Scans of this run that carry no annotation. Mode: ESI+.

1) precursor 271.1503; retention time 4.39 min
strong (>30%): 163.0726 195.0986
medium (5-30%): 165.0882 271.1502

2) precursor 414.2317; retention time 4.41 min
strong (>30%): 397.3644
medium (5-30%): 133.1040 177.1403 221.2183 265.1721 309.2492

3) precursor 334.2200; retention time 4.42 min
strong (>30%): 271.2253 316.3324
medium (5-30%): 101.0387 153.1416 169.2160 213.1872 237.0826 289.3389 299.1968 317.2882

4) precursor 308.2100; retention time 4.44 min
strong (>30%): 245.2242 290.2610 291.1210
medium (5-30%): 97.0526 157.1639 164.0173 204.2189 227.2249 235.1981 293.3555

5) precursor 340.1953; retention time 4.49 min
strong (>30%): 295.2742 322.3728
medium (5-30%): 282.2649 296.2182 305.3326 308.3240 323.3700
weak (<5%): 270.3090

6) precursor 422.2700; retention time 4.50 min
strong (>30%): 325.3356 341.2525 359.2953 377.4072 404.4142
medium (5-30%): 109.0914 155.1558 157.1828 169.1354 241.1868

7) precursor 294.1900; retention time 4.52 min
strong (>30%): 179.1958 234.2418 249.3021
medium (5-30%): 67.0987 98.9708 115.0007 177.0771 187.9358 219.9949 272.8165

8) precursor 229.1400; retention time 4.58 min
strong (>30%): 109.1009 123.1170 138.1273 174.2012 193.1199 194.8018 197.9345 208.0217 211.1525 211.1784

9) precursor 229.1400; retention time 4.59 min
strong (>30%): 211.2015
medium (5-30%): 123.1317 155.2004 169.1775 171.1614 183.1679 194.0093 212.2029
weak (<5%): 156.1485 210.0509

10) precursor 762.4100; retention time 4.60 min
strong (>30%): 99.0441 111.0440 133.0858 155.0700
medium (5-30%): 117.0910 131.0702 173.0806 177.1119 199.0962 762.4112

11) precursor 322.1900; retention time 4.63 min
strong (>30%): 287.2704 304.1196
medium (5-30%): 111.0299 191.1923 231.2946 259.2314 260.2472 263.1063 264.3065 305.2277

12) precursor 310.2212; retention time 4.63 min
strong (>30%): 265.2794 278.3229 292.3376
medium (5-30%): 101.1338 113.1495 125.0925 213.2520 268.2787 275.2535 293.3015

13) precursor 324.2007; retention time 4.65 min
strong (>30%): 306.2545
medium (5-30%): 140.1428 153.8670 157.8221 172.0401 220.7855 235.1615 306.1690

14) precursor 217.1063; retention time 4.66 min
strong (>30%): 155.1174 173.1682 199.2157
medium (5-30%): 129.0332

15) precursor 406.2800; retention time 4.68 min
strong (>30%): 304.2522 309.2777 325.2762 343.2223 388.3191
medium (5-30%): 123.0528 167.1656 225.2055 291.2115 389.3005

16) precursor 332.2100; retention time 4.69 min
strong (>30%): 269.2188 287.2446 315.2494
medium (5-30%): 211.1631 229.2554 297.2676 300.2750 314.3597

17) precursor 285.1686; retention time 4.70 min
strong (>30%): 253.2828 267.3154
medium (5-30%): 167.2037 225.2844 227.2886 239.2480 252.3047 254.2401 257.2371 270.3118

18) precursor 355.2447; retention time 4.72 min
strong (>30%): 195.1387 241.2065 285.2012
medium (5-30%): 277.2395 323.2892 337.3181
weak (<5%): 165.1258 209.0913 309.3834

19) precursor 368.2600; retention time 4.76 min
strong (>30%): 305.1499 323.2801 350.3306
medium (5-30%): 99.0563 123.1098 229.1746 247.1807 287.2750 289.3310 360.1429

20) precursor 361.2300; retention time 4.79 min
strong (>30%): 316.2558 343.3877
medium (5-30%): 122.8858 211.2682 213.2691 287.3109 297.1208 301.1948 329.3610 344.4052

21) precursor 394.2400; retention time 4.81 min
strong (>30%): 376.3683 377.3945
medium (5-30%): 99.1056 101.0622 113.0776 123.1206 125.1382 139.1470 209.2080 331.3269

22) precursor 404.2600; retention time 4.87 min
strong (>30%): 341.2514 359.2975
medium (5-30%): 169.1358 195.2416 283.2898 307.2402 323.2728 330.3142 386.3434 387.4248

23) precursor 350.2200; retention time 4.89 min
strong (>30%): 220.2121 287.2434 332.3706
medium (5-30%): 99.0914 253.2495 269.2233 276.2393 286.3562 305.3506 333.3750

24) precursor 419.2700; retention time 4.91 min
strong (>30%): 255.2640 345.3520 356.3524 374.3617 387.4501 389.4136 401.4021
medium (5-30%): 197.2309 211.2544 275.2986

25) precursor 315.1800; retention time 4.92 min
strong (>30%): 163.0725 239.1248
medium (5-30%): 177.0881 207.0985 209.1140

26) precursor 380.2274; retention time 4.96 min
strong (>30%): 335.3927 345.2781 362.3336 363.3483
medium (5-30%): 97.0771 111.1506 115.1017 241.2918 306.3325 317.3816

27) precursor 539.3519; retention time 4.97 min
strong (>30%): 215.1414 445.3228 463.3874 481.4456 522.3203
medium (5-30%): 123.1398 181.1922 427.3717 506.3020 521.4595

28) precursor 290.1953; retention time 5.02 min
strong (>30%): 228.0501 233.2657 273.1651 274.2209
medium (5-30%): 171.1237 172.1600 226.9901 245.1413 246.2699 255.2056

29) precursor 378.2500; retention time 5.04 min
strong (>30%): 99.1150 333.3166 360.3346 361.2854
medium (5-30%): 97.0831 123.1088 139.1748 243.2641 304.3218 343.3419

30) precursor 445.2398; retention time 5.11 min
strong (>30%): 195.1423 253.2209 311.2531 313.2995 371.3264 385.4512 429.2134
medium (5-30%): 181.1273 237.2198 239.1842

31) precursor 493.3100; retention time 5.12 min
strong (>30%): 419.4591 435.4038 461.3838 475.5825
medium (5-30%): 301.2754 399.3239 417.4465 430.4467 474.8846 476.5445

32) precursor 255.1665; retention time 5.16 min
strong (>30%): 138.1413 237.2666
medium (5-30%): 123.0987 166.1899 181.2286 197.0987 209.2402 219.2433 223.1766 238.1835

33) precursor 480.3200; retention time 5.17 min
strong (>30%): 365.2968 399.3319 417.2952 435.1969 462.4360 463.3469
medium (5-30%): 136.9943 155.1732 167.2089 383.3760

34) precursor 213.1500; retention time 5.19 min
strong (>30%): 138.1456 153.1617 185.2155 195.2009
medium (5-30%): 111.1426 139.1212 155.1072 181.1894 196.1872
weak (<5%): 154.0646

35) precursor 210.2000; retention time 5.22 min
strong (>30%): 124.1569 135.0282 152.1399 178.2085
medium (5-30%): 70.0981 109.1445 136.0978 160.9922 165.1346 198.8271

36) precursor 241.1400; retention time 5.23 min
strong (>30%): 223.2509
medium (5-30%): 111.1301 181.2189 195.1854 205.2558 224.1797

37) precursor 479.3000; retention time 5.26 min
strong (>30%): 403.4225 416.4448 421.3833 461.4309
medium (5-30%): 123.1618 385.1953 405.4129 419.2724 434.4144 447.4335

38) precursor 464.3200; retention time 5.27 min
strong (>30%): 383.2237 401.2182 419.2925 446.3871 447.3088
medium (5-30%): 169.1293 251.3045 367.2688 406.3773 432.4044

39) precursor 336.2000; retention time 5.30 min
strong (>30%): 273.1409 318.2858
medium (5-30%): 97.1191 101.0428 113.1409 123.1224 139.1450 291.2184 301.2320 319.3282

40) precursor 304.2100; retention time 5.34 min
strong (>30%): 259.3032 286.2545 287.2188
medium (5-30%): 113.1251 161.1327 185.1501 248.2675 258.1714 269.3045 276.2679

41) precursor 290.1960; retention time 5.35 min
strong (>30%): 171.1632 227.1185 245.2762 273.2859
medium (5-30%): 172.0201 213.2725 227.7864 230.1868 244.2681
weak (<5%): 271.2996

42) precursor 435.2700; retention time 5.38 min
strong (>30%): 265.2769 281.2594 371.4287 377.3835 390.2994 403.3674 417.4804
medium (5-30%): 253.2852 293.3499 365.4158

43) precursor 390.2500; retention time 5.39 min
strong (>30%): 327.2862 345.3065 372.3293 373.2777
medium (5-30%): 169.1423 209.2172 293.2738 306.3405 309.2915 355.3340

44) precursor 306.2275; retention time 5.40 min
strong (>30%): 113.1283 127.1480 243.2691 288.2802 289.3471
medium (5-30%): 115.1259 246.2429 257.3248 261.2775 264.2283

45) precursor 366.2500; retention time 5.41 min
strong (>30%): 303.2403 321.3179 348.3576 349.3564
medium (5-30%): 278.3034 291.9915 293.3175 306.3119 320.3625 334.3183

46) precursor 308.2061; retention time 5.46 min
strong (>30%): 290.1754
medium (5-30%): 102.9830 123.0803 140.1438 142.9224 180.1111 220.8997 228.0262 241.7693 258.0442

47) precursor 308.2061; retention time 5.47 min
strong (>30%): 290.3266
medium (5-30%): 123.1412 155.0765 180.2205 235.2680 246.1663 251.2694 252.2962 263.3001 276.3239

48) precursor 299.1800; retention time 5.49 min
strong (>30%): 253.2899 281.3429
medium (5-30%): 167.1621 169.1520 199.1543 226.2423 227.2555 254.3021 267.2905
weak (<5%): 183.2381

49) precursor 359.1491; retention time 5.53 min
strong (>30%): 127.0393 249.1987 251.2086 267.2596 341.3000
medium (5-30%): 97.0922 145.0928 219.2135 231.2057 251.8966

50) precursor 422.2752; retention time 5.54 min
strong (>30%): 376.3509 377.3946
medium (5-30%): 113.0743 123.1101 125.0559 359.3075 390.2323 404.3148 405.3244
weak (<5%): 127.0756

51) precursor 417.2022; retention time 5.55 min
strong (>30%): 329.2253 353.3113 371.3752 372.3947 399.4099
medium (5-30%): 315.1749 354.4134 385.4407 398.4000 400.2917

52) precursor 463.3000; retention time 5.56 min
strong (>30%): 387.2354 400.4264 405.4304 431.4246 433.4216 445.4211 446.3206
medium (5-30%): 382.4361 399.4323 418.4495

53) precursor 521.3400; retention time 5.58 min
strong (>30%): 485.5262
medium (5-30%): 339.3544 445.4370 463.4010 489.4187 503.3370
weak (<5%): 427.4910 504.4092

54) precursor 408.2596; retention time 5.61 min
strong (>30%): 345.3261 363.3839 390.4203
medium (5-30%): 99.0874 113.1338 115.0812 123.1359 141.1876 157.1849 391.3690

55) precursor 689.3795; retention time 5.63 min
strong (>30%): 631.5674 657.5457 671.5091
medium (5-30%): 561.6642 591.6769 625.6074 629.4133 659.4993 672.5635 680.6259

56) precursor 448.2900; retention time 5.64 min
strong (>30%): 367.3377 385.2732 403.3635 430.3178 431.3341
medium (5-30%): 123.0791 157.1468 318.2928 413.3618 432.2827

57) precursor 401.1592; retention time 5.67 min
strong (>30%): 265.2414 383.3893
medium (5-30%): 119.1418 265.8699 337.3940 355.3124 356.3978 371.3961

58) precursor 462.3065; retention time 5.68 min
strong (>30%): 381.3898 399.4198 417.3770 444.4162 445.3416
medium (5-30%): 123.1202 167.2153 359.3239 398.7851 430.4587

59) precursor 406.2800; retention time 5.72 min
strong (>30%): 304.2947 343.3462 360.3023 361.2859 388.4350
medium (5-30%): 99.1192 123.1497 325.3544 332.3767 389.3633

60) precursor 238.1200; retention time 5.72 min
strong (>30%): 124.1365 166.1978 178.1892 180.1612 220.2234
medium (5-30%): 181.1846 192.2271 195.1628 196.2329 221.1486

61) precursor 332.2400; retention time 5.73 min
strong (>30%): 151.1854 169.1747 287.3470 315.3190
medium (5-30%): 123.0998 173.2018 185.2389 270.2399 286.3365 300.3321

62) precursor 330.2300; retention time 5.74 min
strong (>30%): 267.2162 285.2299 312.3004 313.2181
medium (5-30%): 111.1467 167.1137 227.2364 256.2869 295.3219 298.2770

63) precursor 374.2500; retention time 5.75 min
strong (>30%): 311.2471 329.2888 356.3387 357.3178
medium (5-30%): 123.1540 169.1931 253.2545 271.2938 293.2977 339.2975

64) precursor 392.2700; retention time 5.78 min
strong (>30%): 329.2330 374.3816
medium (5-30%): 99.0852 113.0833 123.0741 157.1060 295.2830 311.3150 347.3482 375.3021

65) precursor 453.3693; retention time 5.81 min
strong (>30%): 210.9519 417.5038 436.5036
medium (5-30%): 208.2630 228.2165 393.3764 395.4536 408.4093 418.5060 421.4706

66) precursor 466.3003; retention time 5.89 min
strong (>30%): 385.3332 403.4070 448.4933
medium (5-30%): 123.0823 157.1848 369.4101 408.3918 421.3876 434.5103 449.4805

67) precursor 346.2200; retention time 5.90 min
strong (>30%): 283.2251 301.2637 328.3140 329.3002
medium (5-30%): 155.0419 157.0576 216.2543 265.2681 269.1705 311.2164

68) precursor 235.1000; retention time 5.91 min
strong (>30%): 217.1675
medium (5-30%): 175.1918 193.2230 217.8051

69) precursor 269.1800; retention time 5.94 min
strong (>30%): 123.1263 209.2282 223.2240
medium (5-30%): 97.1141 137.1091 138.1385 170.1929 195.1342 234.0917 237.2195

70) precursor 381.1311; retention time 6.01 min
strong (>30%): 335.3311 336.2964
medium (5-30%): 265.3178 304.3792 334.4019 363.4115
weak (<5%): 321.3731

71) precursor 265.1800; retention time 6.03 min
strong (>30%): 233.2147 247.2569
medium (5-30%): 149.0941 195.1949 207.2387 219.2247 223.2554 229.2572 234.1493 237.2442

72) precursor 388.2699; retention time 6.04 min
strong (>30%): 325.2511 343.2676
medium (5-30%): 123.0893 207.1901 225.1704 285.3285 307.2747 314.3206 370.3069 371.2918

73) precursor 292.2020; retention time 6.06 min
strong (>30%): 209.2229 273.7525
medium (5-30%): 137.0992 143.1862 163.1724 179.0593 218.1287 219.2420 228.0036 256.1728

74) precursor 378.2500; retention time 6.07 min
strong (>30%): 292.2018 360.2279
medium (5-30%): 140.1433 239.1979 265.2132 266.2084 303.1904 332.2324

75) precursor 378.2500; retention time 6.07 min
strong (>30%): 292.3483 360.4438 361.3605
medium (5-30%): 333.3477 343.4172
weak (<5%): 157.1173 332.3969

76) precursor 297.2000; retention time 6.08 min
strong (>30%): 279.3293
medium (5-30%): 169.1408 195.1649 196.2340 227.2690 233.2927 239.1697 266.0799 280.1617
weak (<5%): 255.3105

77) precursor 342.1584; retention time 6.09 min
strong (>30%): 325.3113
medium (5-30%): 213.0321 307.3765 323.6639
weak (<5%): 265.2940

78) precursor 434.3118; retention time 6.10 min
strong (>30%): 335.3412 371.3199 376.4524 389.3129 399.3269 416.4039 417.3283
medium (5-30%): 123.1614 353.2700 393.7539

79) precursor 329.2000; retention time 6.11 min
strong (>30%): 269.2275 297.3282 311.3128
medium (5-30%): 123.0941 181.2021 213.2177 251.1223 253.1332 255.3058 283.3493

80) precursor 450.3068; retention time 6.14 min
strong (>30%): 123.0733 369.2944 387.3082 392.4127 405.3848 432.4870 433.4344
medium (5-30%): 329.1742 418.4005 441.5128

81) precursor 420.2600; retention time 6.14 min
strong (>30%): 375.4001
medium (5-30%): 123.1180 341.2896 357.3036 374.4073 385.3726 402.3849 403.3428
weak (<5%): 362.3980 388.4042

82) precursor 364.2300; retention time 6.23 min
strong (>30%): 346.2486
medium (5-30%): 140.1433 280.1654 292.2022

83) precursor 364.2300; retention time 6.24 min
strong (>30%): 346.3885
medium (5-30%): 292.3216 301.3276 347.3226

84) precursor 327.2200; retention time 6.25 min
strong (>30%): 295.3192 309.3533
medium (5-30%): 239.3016 251.1066 253.2494 282.3423 295.9376 310.3800
weak (<5%): 169.0922 269.3372

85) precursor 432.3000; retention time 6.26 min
strong (>30%): 369.2970 387.4343 414.4219 415.3891
medium (5-30%): 311.3635 329.3724 351.3609 359.3115 372.3448 397.4085

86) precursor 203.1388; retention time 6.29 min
strong (>30%): 74.0752 155.1781
medium (5-30%): 112.1104 113.1235 140.1347 161.1767 170.1558 175.1428 185.2187

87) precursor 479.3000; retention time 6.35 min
strong (>30%): 350.8569 392.4005 438.8551 447.4416 461.4389
medium (5-30%): 394.8591 415.4130 421.3887 448.4604 463.4777

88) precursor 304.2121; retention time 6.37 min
strong (>30%): 211.2007 269.1461 286.3125 287.2166
medium (5-30%): 111.1164 138.9928 169.2094 219.2162 237.2778 241.1407

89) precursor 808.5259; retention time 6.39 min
strong (>30%): 199.1328
medium (5-30%): 133.0860 213.1484 225.1484

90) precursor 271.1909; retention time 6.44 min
strong (>30%): 253.2784 254.3085
medium (5-30%): 113.1252 125.0774 137.1262 171.0755 197.1730 211.2697 225.2314 229.2247

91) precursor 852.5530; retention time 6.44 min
strong (>30%): 199.1327
medium (5-30%): 133.0859 213.1483 225.1482
weak (<5%): 109.1012

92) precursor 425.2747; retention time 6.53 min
strong (>30%): 408.4379
medium (5-30%): 380.4269 390.4091 409.0591

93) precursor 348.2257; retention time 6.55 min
strong (>30%): 264.2892 277.2970 285.2227 303.3322 330.2994 331.3030
medium (5-30%): 187.0767 211.1635 265.3050 316.3268

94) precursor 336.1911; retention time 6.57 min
strong (>30%): 252.2182 318.2579
medium (5-30%): 308.2974 318.9050

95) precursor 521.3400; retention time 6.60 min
strong (>30%): 215.2293 339.3146 445.3438 463.3369 489.4331 503.5178
medium (5-30%): 123.0868 181.1156 409.4980 427.3110

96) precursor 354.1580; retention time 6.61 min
strong (>30%): 309.2713 336.3278 337.3293
medium (5-30%): 103.0667 175.1552 280.3317 293.3470 295.3556 318.3917 335.4010

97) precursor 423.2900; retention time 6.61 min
strong (>30%): 378.2388
medium (5-30%): 277.1768 292.2021 353.2299 360.2282

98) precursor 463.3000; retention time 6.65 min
strong (>30%): 369.4225 387.3596 400.3982 405.3789 418.3951 445.3262 446.2735
medium (5-30%): 366.3816 403.3444 431.4055

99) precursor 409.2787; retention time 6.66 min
strong (>30%): 292.3039 392.3866
medium (5-30%): 293.3109 332.3426 333.3405 361.3265 364.3393
weak (<5%): 360.4362

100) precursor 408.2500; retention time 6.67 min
strong (>30%): 292.3083
medium (5-30%): 292.9630 332.3601 360.3981 361.3861 362.3446 363.3714 390.3919 391.3401

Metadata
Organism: Homo sapiens
Acquired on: LTQ Orbitrap Velos
Material: primary human airway epithelial cells
Method: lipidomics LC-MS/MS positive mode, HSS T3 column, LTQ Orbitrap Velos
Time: 12 h
Treatment: icMERS-CoV infection
Title: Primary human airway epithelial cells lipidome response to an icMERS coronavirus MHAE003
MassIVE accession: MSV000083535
